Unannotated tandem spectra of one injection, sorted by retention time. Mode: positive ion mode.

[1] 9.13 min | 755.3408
714.2195|100.0,383.9379|65.4,715.0345|33.7,715.3449|20.3,713.3535|19.0,384.9146|14.2,385.9225|13.7,734.5120|6.5,382.9821|6.0,697.2331|6.0,365.9195|5.2,339.8842|4.9,355.9150|4.9,386.8266|4.7,337.9199|3.4,583.1672|3.2,712.7275|3.0

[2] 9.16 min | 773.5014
383.9118|100.0,365.9293|16.9,714.3004|16.2,384.9713|16.0,479.1600|9.5,710.0534|8.1,714.8108|7.1,385.8392|7.0,756.3674|6.7,367.0005|6.5,615.1840|6.2,484.0219|6.1,322.0048|5.9,338.9904|5.8,740.3710|5.4,600.0225|5.4,629.9904|5.3,447.9904|5.2

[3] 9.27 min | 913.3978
911.6517|100.0,583.0710|24.4,584.0668|10.0,464.9797|8.2,799.3908|6.6,371.7828|6.5,895.0563|6.3,468.1157|5.8,845.0847|5.8,515.9905|5.6,723.3345|5.4,599.2872|5.4,896.8674|5.3,830.3695|4.9,580.9932|4.8,887.4593|4.7,620.8654|4.5,485.2404|4.4

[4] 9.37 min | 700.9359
682.6188|100.0,683.6367|66.9,664.6108|15.8,684.6168|11.4,665.6713|8.2,647.5203|7.7,681.5925|7.4,547.1782|5.8,282.0039|5.0,397.1809|5.0,336.9686|3.7

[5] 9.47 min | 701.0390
682.6012|100.0,683.5981|47.8,664.5576|14.6,665.6663|9.2,684.5589|9.0,665.0663|4.1,684.2858|4.1

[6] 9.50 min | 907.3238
465.1022|100.0,464.8351|29.6,576.0790|24.7,466.1196|19.5,889.2796|16.8,845.3966|14.9,859.0886|14.9,835.2410|14.1,888.2411|14.1,498.9307|14.0,344.2498|13.6,898.6158|13.2,467.3036|13.2,462.9901|12.6,890.4268|12.3,664.1782|11.4,386.1158|11.2,479.0531|11.1

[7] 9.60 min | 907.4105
888.2765|100.0,624.1219|65.2,531.5532|61.2,633.0844|60.7,826.5223|55.9,890.6242|53.5,863.0849|53.2,357.8028|50.5,604.4283|49.4,577.5884|47.5,825.0226|44.3,463.1470|40.9,744.6470|39.1,891.0561|36.4,383.8964|34.8,575.4286|34.8,298.2719|31.4,497.1469|30.7

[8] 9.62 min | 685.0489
666.5808|100.0,667.6334|35.9,648.5222|10.1,282.1432|4.9,668.6969|4.3,668.4326|3.1

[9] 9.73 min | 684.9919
666.5778|100.0,667.6119|53.2,666.8590|14.9,648.5198|11.0,668.5501|7.3,282.1936|3.5,301.3040|3.3

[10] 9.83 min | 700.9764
682.6042|100.0,683.5757|44.1,664.5456|10.1,684.6509|8.9,683.7299|5.0,665.4630|4.6,646.7028|4.2,665.6647|3.8,634.6796|3.5

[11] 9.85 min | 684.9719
666.6032|100.0,667.6097|55.6,666.7955|16.9,683.3911|12.8,668.6324|11.5,648.4229|7.6,282.1058|5.0,275.9446|3.8,597.2064|3.5,649.5088|3.4,390.8968|3.1

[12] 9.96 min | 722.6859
705.4240|100.0,706.4203|48.8,705.0302|46.6,579.1721|24.3,291.1398|23.4,336.0599|19.8,469.0545|15.8,308.9851|14.6,317.9995|13.9,220.2472|11.2,706.1821|10.6,221.8969|10.4,352.0843|10.3,299.0315|8.7,288.8504|8.5,300.9597|8.3,704.2413|7.7,687.2143|7.4

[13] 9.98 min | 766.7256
750.4384|100.0,749.3713|73.7,747.3559|38.4,334.9835|28.6,579.1162|26.0,352.8654|22.2,648.3654|22.0,371.8969|21.4,748.9012|21.4,521.0847|20.3,667.1787|20.1,702.2411|19.0,262.8965|17.4,255.0219|17.4,573.1471|17.2,501.1778|16.1,495.2098|15.6,664.1481|15.6

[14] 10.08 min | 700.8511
682.6187|100.0,683.6175|50.2,664.5808|16.9,684.5453|6.9,665.6432|6.9,282.1059|6.3,646.5427|5.6,666.6359|5.2,442.1382|3.9

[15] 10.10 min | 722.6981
705.3309|100.0,563.2404|38.0,406.9591|37.5,536.5546|37.3,475.9591|37.0,661.1470|36.4,673.3341|36.0,676.3031|35.5,706.4531|30.7,638.9619|30.0,226.0218|28.7,335.0844|26.9,277.0220|25.9,514.1155|24.5,641.3656|21.3,623.2996|21.0,448.8968|19.7,549.1562|19.4

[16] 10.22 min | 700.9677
682.5668|100.0,683.6120|44.9,664.5820|14.0,684.5604|8.0,282.1160|5.5,684.7310|4.8,665.4840|4.8,663.3033|3.7,683.0044|3.7,681.4398|3.2

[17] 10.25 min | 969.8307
579.0905|100.0,561.0836|62.3,580.0752|46.0,562.1042|23.4,952.5062|22.8,951.4326|15.9,510.0528|10.3,951.5922|7.5,528.8344|5.2,581.1299|5.1,953.6265|4.5,511.0280|4.4,683.2108|4.0,765.0092|3.5,961.8347|3.4,673.3344|3.3,953.2664|3.2,934.4384|3.1

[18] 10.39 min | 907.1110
465.1059|100.0,353.0171|14.0,466.0151|13.1,463.1738|4.1,464.1905|3.7

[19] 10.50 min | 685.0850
666.6337|100.0,667.6097|47.1,668.6401|12.6,648.6367|7.7,282.1444|4.4

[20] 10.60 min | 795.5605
613.2192|100.0,614.1684|96.8,545.1160|46.7,771.3981|37.6,442.9936|35.5,614.4318|32.5,714.0370|32.0,668.2407|28.2,718.4904|26.7,465.1125|26.7,776.5190|25.1,635.2719|24.6,730.1778|24.0,756.2440|21.4,352.1242|21.3,684.5970|21.2,466.2518|21.2,350.0673|20.9

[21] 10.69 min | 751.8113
569.2441|100.0,570.1320|44.1,709.3137|43.3,571.2092|27.5,334.7100|20.3,590.3032|18.2,531.1545|18.1,350.2415|13.5,552.5375|13.4,470.1779|12.4,710.2453|12.4,406.8030|11.9,352.1468|11.4,318.1166|11.2,588.3029|10.7,376.9594|10.6,733.3346|10.6,712.1764|9.7

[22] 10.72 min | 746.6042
547.1724|100.0,546.9663|29.3,729.3733|28.7,727.4562|28.3,711.3033|22.1,663.3420|16.8,223.0219|15.1,548.2563|13.1,309.9971|11.3,701.0534|10.9,415.0220|10.8,503.1197|9.7,685.3932|9.5,310.9601|9.4,615.3032|8.4,561.1780|8.1,459.1154|8.0,371.2720|7.7

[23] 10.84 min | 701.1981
682.6213|100.0,683.5807|52.6,664.5740|16.7,684.6278|11.6,665.5509|9.5,647.5616|4.3,282.1829|3.5

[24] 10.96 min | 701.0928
682.6101|100.0,683.6223|40.1,664.5760|12.9,684.6170|10.3,665.5958|6.8,282.1200|3.1

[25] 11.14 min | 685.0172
666.6364|100.0,667.5628|40.9,648.6258|10.6,668.6420|9.7,282.1999|3.1

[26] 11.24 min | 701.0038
682.6192|100.0,683.5756|52.6,664.6436|16.6,684.6069|10.1,665.6352|6.4,646.5947|5.6,666.6440|3.1,282.1513|3.1

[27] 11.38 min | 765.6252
569.1794|100.0,509.0732|71.3,748.4913|62.1,657.4607|58.4,755.2424|54.3,719.3314|53.1,633.1161|47.7,749.4597|41.3,642.2404|38.5,486.9668|37.8,494.3346|37.1,513.0583|36.6,491.0224|36.5,718.2512|31.7,748.2329|30.6,452.3033|28.6,683.0847|27.8,706.9905|26.2

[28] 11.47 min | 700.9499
682.6294|100.0,683.6011|46.4,664.5684|12.8,684.6151|10.0,665.6352|7.4,646.5667|5.6

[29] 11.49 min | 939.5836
481.0992|100.0,482.0962|22.7,408.1670|13.8,355.0642|4.1,409.0985|3.4

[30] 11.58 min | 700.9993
682.6248|100.0,683.5965|43.5,664.6038|15.9,684.5806|11.4,665.6161|7.6,282.1857|3.9,646.6279|3.8,666.6458|3.1

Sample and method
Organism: Fungi
Acquired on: amaZon X
Preparation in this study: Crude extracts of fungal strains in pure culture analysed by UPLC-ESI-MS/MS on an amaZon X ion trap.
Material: crude extract of pure fungal culture
Setting: root endosphere isolate
Method: UPLC-ESI-MS/MS, amaZon X
Study: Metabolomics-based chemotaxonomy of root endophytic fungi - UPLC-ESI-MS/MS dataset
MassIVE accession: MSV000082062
